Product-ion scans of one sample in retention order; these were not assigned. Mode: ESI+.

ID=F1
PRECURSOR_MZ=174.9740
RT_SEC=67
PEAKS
119.9628, 27.0 | 120.9517, 28.7 | 122.9554, 25.9
125.0070, 30.3 | 138.9496, 100.0 | 140.9565, 37.1
144.9640, 30.3 | 156.9619, 63.5 | 158.9688, 52.2
174.9750, 76.4
END

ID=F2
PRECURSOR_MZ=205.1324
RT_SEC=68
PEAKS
102.9686, 50.0 | 110.9751, 50.0 | 115.0592, 58.7
117.0701, 46.7 | 118.0672, 70.7 | 120.9530, 100.0
138.9609, 68.5 | 164.9723, 70.7 | 166.9713, 47.8
174.9874, 50.0
END

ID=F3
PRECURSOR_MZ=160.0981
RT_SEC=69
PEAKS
100.0750, 37.4 | 115.0515, 48.2 | 116.9726, 30.1
117.0726, 30.7 | 119.0191, 26.5 | 126.9643, 28.3
136.9495, 24.7 | 143.0699, 25.9 | 144.0801, 100.0
158.0928, 25.9
END

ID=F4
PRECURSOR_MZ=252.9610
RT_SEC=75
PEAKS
139.9683, 46.9 | 155.9140, 51.0 | 183.9860, 53.1
198.9315, 83.7 | 199.9182, 43.9 | 200.9073, 46.9
216.9401, 79.6 | 218.9479, 47.9 | 234.9519, 100.0
240.9537, 58.2
END

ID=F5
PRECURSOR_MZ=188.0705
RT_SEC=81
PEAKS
91.0529, 46.9 | 98.9707, 41.7 | 100.9527, 83.3
104.8473, 42.7 | 116.9301, 40.6 | 121.9503, 45.8
128.9626, 100.0 | 131.9642, 43.8 | 138.9479, 41.7
144.0786, 53.1
END

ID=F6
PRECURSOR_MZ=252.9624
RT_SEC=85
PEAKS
96.8949, 33.5 | 147.9098, 33.5 | 167.9168, 35.5
182.9184, 38.1 | 194.9130, 34.8 | 198.9294, 93.6
216.9286, 56.8 | 216.9388, 44.5 | 234.9489, 100.0
236.9484, 47.8
END

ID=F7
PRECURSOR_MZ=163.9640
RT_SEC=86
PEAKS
100.9369, 38.0 | 104.9453, 31.5 | 106.9612, 63.0
115.0567, 56.5 | 115.9680, 46.7 | 117.9311, 59.8
119.9192, 46.7 | 130.9670, 41.3 | 145.0828, 100.0
153.9517, 38.0
END

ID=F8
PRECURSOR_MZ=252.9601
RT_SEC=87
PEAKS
136.9333, 18.5 | 140.8715, 19.0 | 165.9007, 18.1
198.9281, 100.0 | 200.9285, 26.4 | 210.1005, 22.7
216.9355, 34.3 | 217.9280, 25.0 | 234.9495, 50.0
252.9573, 30.1
END

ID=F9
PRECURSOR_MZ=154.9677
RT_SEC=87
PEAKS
97.9554, 30.6 | 107.9619, 37.3 | 109.0774, 26.1
110.0901, 52.2 | 116.9346, 32.8 | 121.9395, 23.1
124.9715, 74.6 | 133.9749, 40.3 | 134.9419, 27.6
142.9890, 100.0
END

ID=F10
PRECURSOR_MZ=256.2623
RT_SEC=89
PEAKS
134.9412, 46.0 | 136.9773, 52.2 | 182.9346, 42.5
196.9217, 41.6 | 210.8832, 41.6 | 212.9142, 43.4
218.9346, 100.0 | 235.9487, 72.6 | 236.9462, 62.0
252.9574, 40.7
END

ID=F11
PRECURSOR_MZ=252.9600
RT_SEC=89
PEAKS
131.0149, 45.0 | 143.9522, 38.3 | 166.9561, 55.8
191.9373, 40.8 | 198.9313, 49.2 | 204.9254, 46.7
213.9224, 49.2 | 216.9403, 65.8 | 217.9437, 41.7
234.9521, 100.0
END

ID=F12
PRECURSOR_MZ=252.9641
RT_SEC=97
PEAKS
177.9270, 49.6 | 199.9243, 33.8 | 214.9216, 37.6
216.9399, 99.3 | 217.9388, 43.6 | 218.9301, 35.3
233.8815, 34.6 | 234.9520, 100.0 | 236.9476, 49.6
238.2485, 34.6
END

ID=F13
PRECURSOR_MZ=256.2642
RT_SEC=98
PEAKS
134.9465, 43.3 | 170.9635, 54.6 | 174.2242, 47.4
198.9209, 47.4 | 199.9260, 44.3 | 225.0837, 45.4
234.9481, 46.4 | 235.9468, 46.4 | 236.9476, 100.0
252.9418, 42.3
END

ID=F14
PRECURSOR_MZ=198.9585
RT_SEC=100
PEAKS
113.9364, 55.3 | 134.9475, 100.0 | 138.9516, 70.2
140.9517, 46.8 | 146.9357, 53.2 | 155.9585, 48.9
156.9648, 95.8 | 157.9608, 47.9 | 175.0000, 62.7
175.9686, 56.4
END

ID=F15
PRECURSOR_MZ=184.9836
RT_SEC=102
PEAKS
98.9615, 100.0 | 100.9555, 53.5 | 101.9491, 38.0
102.9544, 38.0 | 106.9605, 47.3 | 120.9495, 38.8
133.9793, 63.6 | 156.9742, 50.4 | 158.9680, 37.2
174.9920, 39.5
END

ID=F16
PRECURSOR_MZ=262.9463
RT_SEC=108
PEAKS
124.9690, 37.7 | 134.9417, 36.8 | 135.0457, 41.5
135.9006, 37.7 | 145.0957, 42.5 | 165.9953, 54.7
198.9329, 53.8 | 199.0609, 41.5 | 203.0544, 40.6
234.9520, 100.0
END

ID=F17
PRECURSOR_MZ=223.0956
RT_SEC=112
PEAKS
114.9586, 30.4 | 115.9595, 27.4 | 116.9712, 32.6
120.9535, 32.6 | 126.9754, 37.0 | 138.9645, 100.0
140.9212, 28.9 | 158.9582, 33.3 | 159.0109, 29.6
192.9533, 37.8
END

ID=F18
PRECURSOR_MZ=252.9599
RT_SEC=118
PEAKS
98.9412, 26.4 | 163.9094, 29.7 | 196.0902, 26.4
198.9331, 100.0 | 200.9473, 32.3 | 201.9417, 30.3
208.9280, 30.3 | 216.9343, 61.9 | 234.8689, 25.8
234.9436, 83.9
END

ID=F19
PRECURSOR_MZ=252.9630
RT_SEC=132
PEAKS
62.0129, 35.5 | 91.0511, 30.8 | 180.9208, 34.6
186.9350, 40.2 | 189.8581, 36.5 | 198.9250, 57.0
200.9203, 43.9 | 216.9298, 49.5 | 234.9466, 100.0
235.9254, 37.4
END

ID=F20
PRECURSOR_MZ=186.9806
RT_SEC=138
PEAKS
89.9531, 45.6 | 98.9612, 64.1 | 104.9577, 89.3
117.9551, 46.6 | 120.9557, 100.0 | 134.9408, 66.0
138.9547, 50.5 | 140.9767, 47.6 | 156.9847, 62.2
160.9522, 45.6
END

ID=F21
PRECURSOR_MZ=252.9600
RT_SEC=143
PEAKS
58.9697, 54.4 | 125.9368, 46.7 | 150.9609, 57.8
176.1078, 50.0 | 186.9432, 48.9 | 198.9353, 100.0
212.9606, 47.8 | 217.9483, 61.1 | 234.9490, 90.0
236.9429, 78.9
END

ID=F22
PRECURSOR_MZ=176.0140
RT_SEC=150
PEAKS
100.9569, 24.7 | 106.9633, 30.0 | 116.9712, 22.1
116.9884, 25.3 | 120.9503, 24.2 | 122.9448, 20.0
138.9530, 91.6 | 138.9946, 24.7 | 156.9609, 100.0
157.9597, 26.3
END

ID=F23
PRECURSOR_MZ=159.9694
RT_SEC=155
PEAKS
78.8965, 18.9 | 117.9702, 100.0 | 122.9573, 64.5
134.9468, 43.3
END

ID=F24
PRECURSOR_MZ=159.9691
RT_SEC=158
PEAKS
95.0481, 38.0 | 106.9931, 81.5 | 116.9745, 100.0
124.9735, 42.6 | 125.9723, 43.5 | 130.0482, 40.7
140.0383, 41.7 | 146.9718, 36.1 | 151.0242, 44.4
158.1174, 34.3
END

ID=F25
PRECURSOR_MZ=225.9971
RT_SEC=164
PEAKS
111.0468, 40.4 | 115.9650, 46.8 | 116.9738, 100.0
117.9572, 37.6 | 128.9647, 45.9 | 138.9636, 50.4
148.9442, 78.9 | 156.9750, 48.6 | 175.9892, 52.3
198.9606, 41.3
END

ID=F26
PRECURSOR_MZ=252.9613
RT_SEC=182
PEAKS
106.0327, 39.6 | 145.9746, 48.3 | 155.9162, 46.6
168.9809, 37.9 | 191.9370, 44.0 | 198.9302, 58.6
200.9217, 31.9 | 212.9488, 48.3 | 217.9373, 37.9
234.9479, 100.0
END

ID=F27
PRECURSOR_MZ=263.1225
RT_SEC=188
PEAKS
128.0699, 35.7 | 129.0764, 35.7 | 164.9202, 36.5
169.1362, 34.9 | 196.9383, 42.8 | 198.9339, 42.8
220.9372, 38.9 | 226.9282, 37.3 | 241.9214, 35.7
244.9323, 100.0
END

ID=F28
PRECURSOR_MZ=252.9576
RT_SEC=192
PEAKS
101.9452, 43.0 | 114.0682, 36.8 | 146.9186, 48.2
182.9237, 56.2 | 198.9275, 100.0 | 199.9284, 50.0
216.9287, 65.8 | 216.9790, 43.0 | 217.9413, 57.9
234.9552, 71.9
END

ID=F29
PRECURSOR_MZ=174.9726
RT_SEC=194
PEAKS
47.0449, 34.9 | 94.9070, 38.1 | 107.0845, 38.1
122.9369, 31.0 | 123.0892, 38.9 | 133.9331, 32.5
138.9486, 96.0 | 140.9515, 31.7 | 156.9616, 100.0
174.9703, 69.0
END

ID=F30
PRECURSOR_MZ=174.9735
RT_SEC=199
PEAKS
94.8990, 37.1 | 104.0481, 35.4 | 116.9327, 37.9
120.9519, 44.8 | 121.9440, 37.1 | 122.9474, 33.6
138.9548, 65.5 | 139.9518, 31.9 | 156.9624, 100.0
174.9723, 90.5
END

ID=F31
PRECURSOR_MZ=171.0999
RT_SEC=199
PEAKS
90.9032, 37.9 | 103.0557, 32.6 | 116.9304, 100.0
130.9968, 37.9 | 134.9408, 60.0 | 145.9700, 50.5
152.9582, 37.9 | 153.1897, 27.4 | 154.9388, 26.3
160.9747, 25.3
END

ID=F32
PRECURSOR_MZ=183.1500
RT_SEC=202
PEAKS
101.9471, 48.9 | 107.9660, 50.0 | 114.9576, 82.6
115.9701, 53.3 | 124.9782, 54.3 | 126.9663, 100.0
133.9794, 50.0 | 138.9618, 55.4 | 146.9670, 51.1
174.9841, 48.9
END

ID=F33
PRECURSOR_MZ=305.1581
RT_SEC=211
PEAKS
164.9330, 29.8 | 172.1027, 19.5 | 178.1023, 19.1
193.9360, 20.5 | 201.8851, 18.6 | 243.8976, 24.6
246.1314, 18.6 | 258.2236, 18.6 | 288.2034, 24.2
305.1554, 100.0
END

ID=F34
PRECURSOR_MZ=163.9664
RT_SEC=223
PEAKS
107.0725, 34.6 | 110.9481, 51.4 | 115.9681, 31.8
116.9347, 100.0 | 117.0186, 37.4 | 132.0697, 43.0
END

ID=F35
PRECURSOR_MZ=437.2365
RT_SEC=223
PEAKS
234.0127, 9.0 | 276.1180, 7.3 | 281.9162, 13.2
284.8782, 7.3 | 362.1273, 7.5 | 376.8643, 7.5
399.2343, 7.0 | 406.1842, 6.8 | 421.8281, 9.5
437.2324, 100.0
END

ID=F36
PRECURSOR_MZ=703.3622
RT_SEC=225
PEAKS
253.1472, 25.4 | 310.1763, 100.0 | 311.1802, 23.7
312.1727, 24.3 | 578.7701, 24.9 | 587.9183, 25.4
594.1168, 28.8 | 604.6323, 26.6 | 636.1601, 27.7
636.8581, 28.8
END

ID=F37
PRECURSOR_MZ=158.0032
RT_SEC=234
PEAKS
88.9552, 100.0 | 115.0589, 47.7 | 120.0218, 34.6
122.9461, 29.9 | 133.9749, 42.1 | 134.9420, 34.6
138.9481, 45.8 | 141.0630, 33.6 | 142.0671, 43.0
143.0819, 41.1
END

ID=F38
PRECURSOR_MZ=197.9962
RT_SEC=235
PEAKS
112.9359, 30.5 | 138.9529, 31.3 | 140.9581, 36.6
141.9563, 38.9 | 153.9616, 29.0 | 156.9716, 100.0
157.9610, 29.8 | 174.9717, 51.1 | 174.9886, 35.9
183.9374, 30.5
END

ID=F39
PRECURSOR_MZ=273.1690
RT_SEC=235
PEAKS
106.0738, 28.8 | 109.1024, 28.8 | 170.0876, 30.6
172.0296, 28.2 | 185.1206, 100.0 | 199.8793, 31.2
215.8780, 28.2 | 219.9001, 29.4 | 227.8994, 34.7
234.9532, 70.0
END

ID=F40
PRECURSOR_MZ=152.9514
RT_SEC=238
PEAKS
59.5965, 5.6 | 105.4126, 5.6 | 116.9309, 100.0
134.9418, 44.4
END

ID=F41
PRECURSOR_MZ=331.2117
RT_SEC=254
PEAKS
113.9599, 16.1 | 122.0979, 13.6 | 171.1146, 13.9
187.0739, 15.8 | 195.0743, 15.8 | 219.0628, 21.1
232.8540, 18.3 | 232.8874, 13.9 | 265.8564, 14.2
331.2106, 100.0
END

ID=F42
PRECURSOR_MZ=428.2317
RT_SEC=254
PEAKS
111.1179, 22.8 | 165.0943, 25.1 | 204.9571, 24.2
247.7957, 23.3 | 349.3564, 21.4 | 371.1673, 26.0
386.1517, 21.9 | 386.9695, 24.2 | 425.7135, 25.1
428.2315, 100.0
END

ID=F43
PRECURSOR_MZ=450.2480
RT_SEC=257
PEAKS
146.0901, 75.4 | 155.0798, 86.9 | 321.8041, 73.7
328.9203, 73.7 | 340.0806, 72.1 | 388.8861, 91.8
397.8549, 77.0 | 413.2906, 100.0 | 425.3792, 91.8
447.7304, 78.7
END

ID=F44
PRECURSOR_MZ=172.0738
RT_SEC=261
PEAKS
92.9048, 42.6 | 116.9318, 53.2 | 118.9363, 18.1
128.0679, 25.5 | 130.0736, 34.0 | 134.9405, 89.4
138.9553, 25.5 | 156.9615, 100.0
END

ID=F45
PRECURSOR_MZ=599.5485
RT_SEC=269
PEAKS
135.0739, 36.6 | 180.0762, 38.9 | 374.1838, 28.2
404.0931, 39.7 | 428.9713, 28.2 | 470.8489, 30.5
485.3584, 30.5 | 518.7440, 29.0 | 596.3661, 29.8
599.5468, 100.0
END

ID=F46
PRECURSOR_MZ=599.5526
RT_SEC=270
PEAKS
190.0475, 53.2 | 309.1419, 57.1 | 459.1785, 64.9
460.4205, 89.6 | 462.3273, 53.2 | 467.8602, 64.9
489.7044, 54.5 | 504.8257, 53.2 | 528.7922, 53.2
599.5490, 100.0
END

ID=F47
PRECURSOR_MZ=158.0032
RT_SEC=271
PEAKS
95.0598, 41.0 | 97.9535, 29.9 | 106.9672, 36.1
108.9588, 29.9 | 124.9750, 29.2 | 128.0660, 35.4
133.9773, 100.0 | 134.9384, 32.6 | 141.0721, 29.2
142.9840, 38.2
END

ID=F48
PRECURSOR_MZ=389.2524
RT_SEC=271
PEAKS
135.0388, 55.4 | 149.0224, 100.0 | 266.1836, 58.1
270.9589, 67.6 | 276.8652, 58.1 | 278.2015, 62.2
289.9016, 79.7 | 295.8933, 62.2 | 313.1752, 58.1
374.8335, 59.5
END

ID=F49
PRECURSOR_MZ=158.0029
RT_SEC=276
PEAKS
88.9506, 93.7 | 99.9538, 44.2 | 106.9627, 47.4
106.9926, 44.2 | 114.0346, 44.2 | 114.0516, 47.4
115.0528, 51.6 | 115.9662, 100.0 | 138.9508, 44.2
152.9516, 44.2
END

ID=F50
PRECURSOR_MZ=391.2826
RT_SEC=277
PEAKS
131.0834, 36.4 | 149.0255, 51.2 | 154.0878, 42.1
188.9161, 33.1 | 206.8934, 41.3 | 220.9376, 34.7
272.8469, 34.7 | 282.8562, 37.2 | 354.9067, 35.5
389.2464, 100.0
END

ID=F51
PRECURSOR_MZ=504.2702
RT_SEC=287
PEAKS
97.0987, 86.8 | 212.1684, 77.4 | 265.1946, 75.5
295.1480, 81.1 | 321.9471, 96.3 | 373.1137, 98.1
387.3492, 96.3 | 432.0102, 75.5 | 471.2673, 100.0
501.2853, 88.7
END

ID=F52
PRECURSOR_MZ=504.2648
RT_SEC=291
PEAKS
285.9378, 93.6 | 312.8575, 89.3 | 350.8615, 93.6
350.9585, 100.0 | 361.1740, 89.3 | 363.2233, 93.6
391.2864, 95.7 | 421.4691, 97.8 | 444.8429, 91.5
446.8392, 93.6
END

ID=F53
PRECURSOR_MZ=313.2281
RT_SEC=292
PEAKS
134.0305, 26.8 | 165.0254, 34.5 | 185.1165, 23.8
199.0757, 23.8 | 212.1514, 28.0 | 212.2032, 23.8
268.2038, 45.8 | 277.1943, 28.0 | 284.1567, 26.8
313.2280, 100.0
END

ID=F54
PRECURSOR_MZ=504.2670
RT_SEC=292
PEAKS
264.9910, 37.1 | 315.1980, 37.1 | 365.0839, 34.1
366.7062, 45.5 | 382.8192, 34.8 | 409.4847, 32.6
454.2554, 35.6 | 456.8194, 31.8 | 486.7981, 31.1
504.2661, 100.0
END

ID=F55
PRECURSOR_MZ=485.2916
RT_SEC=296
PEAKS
137.0472, 30.9 | 334.6955, 38.9 | 353.9470, 33.3
356.3250, 34.0 | 408.2845, 31.5 | 412.2862, 100.0
413.2691, 38.9 | 449.7375, 35.2 | 468.2734, 32.7
470.2837, 64.2
END

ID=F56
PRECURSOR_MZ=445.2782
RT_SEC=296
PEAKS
146.1191, 37.8 | 191.0393, 37.0 | 279.0991, 40.3
281.1954, 37.0 | 300.1581, 41.2 | 308.8693, 36.1
337.2515, 49.6 | 349.8585, 43.7 | 380.7067, 37.0
445.2776, 100.0
END

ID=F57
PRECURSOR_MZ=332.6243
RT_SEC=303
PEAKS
134.1062, 45.8 | 135.0020, 39.3 | 206.1421, 43.9
237.0793, 44.9 | 248.9717, 43.9 | 254.1711, 46.7
255.2130, 46.7 | 277.1373, 44.9 | 278.0758, 40.2
331.0824, 100.0
END

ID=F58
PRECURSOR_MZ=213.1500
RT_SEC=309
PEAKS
98.9590, 28.1 | 103.0536, 25.0 | 124.9738, 22.4
127.9979, 22.4 | 130.0621, 33.7 | 130.8373, 25.5
145.0867, 23.0 | 156.0772, 37.7 | 171.1039, 100.0
172.1185, 34.7
END

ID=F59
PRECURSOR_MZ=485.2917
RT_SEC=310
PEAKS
186.8398, 10.0 | 337.2492, 48.2 | 338.2606, 18.7
393.6621, 11.3 | 412.2844, 100.0 | 413.2864, 45.1
430.2952, 48.4 | 430.3458, 10.0 | 431.2962, 36.4
448.3091, 10.5
END

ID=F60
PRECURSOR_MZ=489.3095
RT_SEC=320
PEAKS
136.9305, 59.5 | 237.0999, 52.4 | 260.9940, 59.5
261.1105, 52.4 | 262.2528, 55.9 | 340.9323, 57.1
363.2091, 100.0 | 428.2655, 55.9 | 431.1123, 57.1
450.8561, 52.4
END

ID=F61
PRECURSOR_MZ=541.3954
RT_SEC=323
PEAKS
117.0929, 56.0 | 167.0306, 29.2 | 200.0060, 36.9
262.2515, 100.0 | 263.2483, 32.2 | 273.0801, 32.2
280.2675, 36.3 | 328.1479, 31.5 | 347.1164, 32.7
361.0332, 32.2
END

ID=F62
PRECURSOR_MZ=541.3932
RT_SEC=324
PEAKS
94.0669, 39.5 | 107.0844, 40.3 | 135.1129, 71.3
198.1074, 43.4 | 262.2532, 100.0 | 263.2557, 50.4
374.3945, 38.8 | 383.2970, 50.4 | 395.4879, 42.6
513.2943, 39.5
END

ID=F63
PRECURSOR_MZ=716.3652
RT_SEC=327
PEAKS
95.0909, 27.8 | 119.0859, 30.2 | 168.0636, 28.4
259.2490, 29.6 | 276.2686, 100.0 | 279.1854, 32.0
294.2727, 41.4 | 295.2709, 30.2 | 312.3308, 28.4
506.0558, 27.2
END

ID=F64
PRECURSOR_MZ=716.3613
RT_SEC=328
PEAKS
135.1155, 11.1 | 233.2285, 12.9 | 259.2422, 29.9
260.2465, 13.7 | 261.0382, 13.4 | 276.2706, 100.0
291.1609, 12.2 | 294.2758, 23.3 | 295.2832, 11.6
705.2255, 11.9
END

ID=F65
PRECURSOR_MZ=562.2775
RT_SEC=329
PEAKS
220.9345, 36.6 | 262.2662, 37.9 | 264.2718, 27.4
277.1375, 26.1 | 283.0206, 100.0 | 288.9170, 31.4
302.2395, 42.5 | 331.2635, 28.8 | 369.8263, 26.8
456.9464, 36.6
END

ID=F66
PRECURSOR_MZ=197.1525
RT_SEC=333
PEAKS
97.9559, 36.4 | 118.9299, 24.0 | 120.9510, 100.0
121.9508, 24.0 | 140.9593, 28.6 | 156.9663, 53.9
165.0766, 26.6 | 167.9532, 29.2 | 174.9848, 26.6
176.9835, 40.9
END

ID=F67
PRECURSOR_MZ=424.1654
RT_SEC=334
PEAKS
204.0488, 52.3 | 211.1319, 47.7 | 229.0760, 52.3
239.0912, 46.7 | 262.2556, 84.1 | 280.2625, 100.0
295.2714, 48.6 | 317.0021, 56.1 | 321.9653, 43.9
362.9869, 51.4
END

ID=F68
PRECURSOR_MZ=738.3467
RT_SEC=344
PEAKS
207.1565, 15.8 | 326.2397, 16.9 | 344.9059, 15.8
365.1024, 20.4 | 371.1860, 17.3 | 426.2007, 20.8
427.0648, 65.4 | 445.0717, 100.0 | 498.7838, 16.1
738.3392, 36.2
END

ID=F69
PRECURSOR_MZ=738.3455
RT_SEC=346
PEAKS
133.0872, 30.1 | 366.0238, 32.0 | 383.4654, 32.7
425.0925, 30.1 | 427.0581, 49.0 | 445.0718, 100.0
446.0792, 28.8 | 528.3805, 33.3 | 598.1996, 37.3
738.3384, 31.4
END

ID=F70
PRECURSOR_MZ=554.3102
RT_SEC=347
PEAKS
123.0830, 36.4 | 151.0710, 35.1 | 155.0651, 31.8
189.0911, 31.8 | 210.8311, 31.1 | 233.1942, 37.7
265.1396, 32.4 | 276.2669, 100.0 | 294.2802, 45.0
386.9733, 32.4
END

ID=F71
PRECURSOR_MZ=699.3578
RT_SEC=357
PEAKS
149.0971, 26.9 | 227.1820, 28.1 | 267.2036, 27.5
316.9066, 27.5 | 399.1959, 28.1 | 437.1962, 86.9
464.9588, 29.4 | 544.8122, 30.6 | 697.3348, 78.8
699.3490, 100.0
END

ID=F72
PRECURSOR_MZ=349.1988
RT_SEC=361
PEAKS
124.0872, 36.8 | 127.0715, 39.8 | 133.0983, 100.0
152.9504, 34.6 | 189.1290, 36.8 | 258.2071, 45.9
284.1422, 33.8 | 288.8891, 36.1 | 296.0132, 34.6
297.0379, 39.1
END

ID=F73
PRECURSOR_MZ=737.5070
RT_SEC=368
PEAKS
157.1218, 13.9 | 437.2142, 13.4 | 469.2179, 13.7
503.4096, 12.3 | 517.9194, 11.2 | 580.0552, 12.0
641.7308, 11.2 | 650.3463, 12.0 | 734.3436, 15.0
737.5085, 100.0
END

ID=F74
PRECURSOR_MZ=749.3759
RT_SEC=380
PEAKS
225.0658, 11.3 | 349.1962, 13.8 | 373.3252, 9.8
374.1910, 9.8 | 489.2198, 8.0 | 587.3395, 8.0
660.1531, 8.7 | 663.7377, 7.6 | 687.3945, 8.7
749.3726, 100.0
END

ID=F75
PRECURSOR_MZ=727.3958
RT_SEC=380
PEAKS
131.0904, 45.7 | 149.1031, 49.5 | 161.1312, 51.4
173.1357, 45.7 | 199.1203, 52.4 | 223.1499, 83.8
235.1252, 43.8 | 269.2277, 100.0 | 488.2958, 48.6
518.6663, 43.8
END

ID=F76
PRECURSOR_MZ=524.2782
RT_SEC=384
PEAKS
185.0764, 46.3 | 237.1680, 36.9 | 317.1790, 36.2
334.3056, 34.9 | 359.8953, 38.9 | 361.2771, 63.1
383.1805, 44.3 | 388.2306, 38.3 | 409.2721, 42.3
481.2289, 100.0
END

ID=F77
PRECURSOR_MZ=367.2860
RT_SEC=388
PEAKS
123.0829, 100.0 | 133.1001, 85.4 | 135.1154, 78.1
180.1448, 87.5 | 235.1526, 63.5 | 242.0918, 55.2
293.2328, 55.2 | 293.2857, 84.4 | 303.2732, 62.5
347.2582, 62.5
END

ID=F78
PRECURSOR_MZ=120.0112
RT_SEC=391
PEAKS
94.5021, 6.7 | 107.0714, 100.0 | 109.1255, 26.7
END

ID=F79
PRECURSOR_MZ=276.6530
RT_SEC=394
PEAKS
102.0660, 17.8 | 104.1107, 23.0 | 112.9919, 17.5
149.0245, 100.0 | 161.0202, 21.6 | 184.0742, 20.8
192.9569, 26.4 | 197.9847, 19.0 | 216.9412, 24.5
236.9541, 23.0
END

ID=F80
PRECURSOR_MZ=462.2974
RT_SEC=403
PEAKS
120.9646, 21.3 | 146.0040, 15.9 | 176.9894, 53.8
296.0746, 17.4 | 337.2658, 21.3 | 339.2860, 45.0
401.2340, 19.8 | 417.2341, 36.6 | 419.2500, 100.0
420.2546, 52.0
END

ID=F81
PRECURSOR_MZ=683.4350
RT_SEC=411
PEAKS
119.0875, 13.0 | 127.1452, 13.8 | 185.1017, 16.6
268.1804, 13.0 | 328.2332, 14.0 | 361.2697, 12.5
389.2848, 13.0 | 633.6146, 13.0 | 639.2936, 13.5
683.4302, 100.0
END

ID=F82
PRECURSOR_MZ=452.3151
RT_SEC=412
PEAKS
98.9825, 18.2 | 155.0099, 9.8 | 173.0211, 10.9
270.3235, 6.4 | 280.2976, 100.0 | 281.3031, 22.5
282.3046, 6.7 | 298.3046, 10.2 | 299.3134, 11.4
380.2670, 6.4
END

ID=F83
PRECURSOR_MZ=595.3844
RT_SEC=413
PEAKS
104.1089, 9.8 | 236.9808, 9.6 | 251.8752, 10.1
261.1192, 8.8 | 381.4090, 8.9 | 488.6553, 10.3
509.2629, 12.6 | 535.2788, 18.7 | 536.2774, 12.1
595.3785, 100.0
END

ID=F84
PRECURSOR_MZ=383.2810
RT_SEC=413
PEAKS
107.0825, 42.3 | 109.1029, 61.0 | 111.0497, 53.7
137.0605, 42.3 | 138.0623, 70.8 | 167.1357, 42.3
177.1336, 48.8 | 213.1838, 43.1 | 219.1712, 55.3
293.2099, 100.0
END

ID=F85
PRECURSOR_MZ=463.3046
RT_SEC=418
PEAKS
209.9990, 5.6 | 218.0734, 6.4 | 292.2983, 15.5
377.2098, 7.7 | 419.1695, 5.5 | 460.8121, 6.4
461.2499, 6.5 | 461.2940, 6.1 | 461.3099, 6.8
463.3008, 100.0
END

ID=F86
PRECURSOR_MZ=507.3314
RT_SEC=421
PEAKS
104.1064, 24.3 | 130.1231, 14.1 | 196.0720, 11.8
445.2615, 14.3 | 446.2852, 8.0 | 461.2525, 10.8
462.2639, 10.4 | 504.3864, 8.7 | 505.3301, 10.9
507.3300, 100.0
END

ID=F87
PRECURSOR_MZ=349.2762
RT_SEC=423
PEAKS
51.0616, 30.1 | 63.9045, 27.3 | 109.0695, 33.0
113.0541, 28.4 | 123.0854, 60.8 | 137.0934, 28.4
179.1432, 100.0 | 185.0940, 26.7 | 293.2047, 43.2
347.2750, 27.8
END

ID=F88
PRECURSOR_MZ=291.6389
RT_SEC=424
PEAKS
126.0416, 83.0 | 159.0784, 84.9 | 162.9323, 84.9
165.0428, 90.5 | 177.0703, 94.3 | 198.9628, 83.0
208.0482, 88.6 | 227.1005, 100.0 | 280.0339, 90.5
289.1517, 86.8
END

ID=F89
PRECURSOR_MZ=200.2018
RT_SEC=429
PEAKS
97.9909, 37.7 | 120.9937, 36.8 | 122.9506, 38.6
129.0510, 38.6 | 134.9438, 37.7 | 140.9580, 43.8
140.9709, 43.0 | 156.9714, 37.7 | 174.9733, 100.0
175.9725, 43.0
END

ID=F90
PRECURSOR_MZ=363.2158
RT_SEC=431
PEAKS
136.9296, 100.0 | 154.9388, 68.8 | 197.0167, 57.6
210.9670, 69.8 | 224.1144, 57.6 | 228.9799, 75.5
256.9683, 57.6 | 316.9944, 71.7 | 335.0082, 89.6
363.2108, 76.4
END

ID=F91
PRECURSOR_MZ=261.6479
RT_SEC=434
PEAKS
118.9193, 61.0 | 136.9306, 100.0 | 154.9431, 64.6
217.1425, 47.6 | 228.9666, 58.5 | 231.9489, 64.6
231.9823, 67.1 | 232.9989, 53.7 | 238.9641, 50.0
245.1138, 59.8
END

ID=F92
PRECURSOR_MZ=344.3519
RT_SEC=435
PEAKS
113.9788, 41.5 | 130.0755, 49.0 | 136.9298, 100.0
151.0071, 41.5 | 159.0182, 40.6 | 180.9931, 46.2
216.1439, 49.0 | 253.1660, 50.0 | 275.1991, 42.5
324.3582, 43.4
END

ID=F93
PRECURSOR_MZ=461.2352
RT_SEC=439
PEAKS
136.9295, 43.6 | 227.1184, 70.3 | 281.1407, 47.5
293.2135, 45.6 | 294.3120, 100.0 | 347.2085, 44.6
387.1939, 46.5 | 416.2126, 46.5 | 417.3178, 49.5
419.2433, 46.5
END

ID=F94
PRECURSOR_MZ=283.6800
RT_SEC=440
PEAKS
104.1061, 52.2 | 149.0280, 52.2 | 161.1340, 56.7
167.1415, 60.0 | 173.0678, 53.3 | 182.0045, 54.4
184.0726, 94.4 | 192.9646, 100.0 | 238.9837, 64.5
261.0141, 55.6
END

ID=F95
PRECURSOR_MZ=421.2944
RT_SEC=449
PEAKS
128.9768, 34.0 | 249.0278, 36.2 | 305.1436, 38.3
309.1973, 46.1 | 337.2231, 41.1 | 361.1233, 36.2
378.2555, 41.1 | 403.2801, 45.4 | 404.2860, 65.2
419.2708, 100.0
END

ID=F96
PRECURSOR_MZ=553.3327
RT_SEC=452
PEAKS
133.1030, 100.0 | 143.0838, 59.7 | 155.0856, 66.9
169.1058, 66.9 | 193.1012, 87.1 | 211.1482, 70.2
212.1521, 74.2 | 225.1640, 59.7 | 287.1396, 62.9
551.2738, 76.6
END

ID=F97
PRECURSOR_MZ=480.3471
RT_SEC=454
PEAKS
173.0177, 11.9 | 196.0343, 14.2 | 251.1465, 14.5
300.1406, 11.9 | 308.3310, 100.0 | 309.3316, 30.7
326.3444, 22.5 | 327.3471, 13.2 | 339.2294, 12.9
351.1252, 12.9
END

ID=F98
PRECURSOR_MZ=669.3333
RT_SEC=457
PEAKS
191.1053, 24.2 | 251.1277, 27.1 | 319.1639, 22.7
476.3318, 24.2 | 518.2854, 22.2 | 555.2681, 22.2
589.8068, 23.7 | 591.3168, 23.7 | 652.3466, 23.2
669.3362, 100.0
END

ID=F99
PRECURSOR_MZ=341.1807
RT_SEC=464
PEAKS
119.0181, 29.6 | 121.9412, 28.3 | 123.1177, 32.7
159.0302, 28.3 | 165.0193, 27.7 | 177.1571, 28.3
203.0481, 30.8 | 205.0517, 30.2 | 223.0626, 47.2
341.1771, 100.0
END

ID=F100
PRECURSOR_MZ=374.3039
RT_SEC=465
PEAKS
95.0848, 57.5 | 98.9827, 56.2 | 179.1410, 100.0
211.9878, 65.0 | 221.9019, 68.8 | 247.1025, 60.0
257.1649, 58.7 | 274.1094, 58.7 | 311.1981, 58.7
374.2998, 71.2
END

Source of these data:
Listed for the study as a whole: Acropora, Porites
Acquired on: maXis
Study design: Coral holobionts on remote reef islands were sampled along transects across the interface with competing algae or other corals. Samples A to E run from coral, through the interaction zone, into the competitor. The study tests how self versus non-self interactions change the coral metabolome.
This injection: transect sample: C; extract: 70% methanol; method: maXis qTOF positive mode; setting: Starbuck island; material: coral or algae tissue disc
Dataset: Southern Line Islands Coral Interactions metabolome
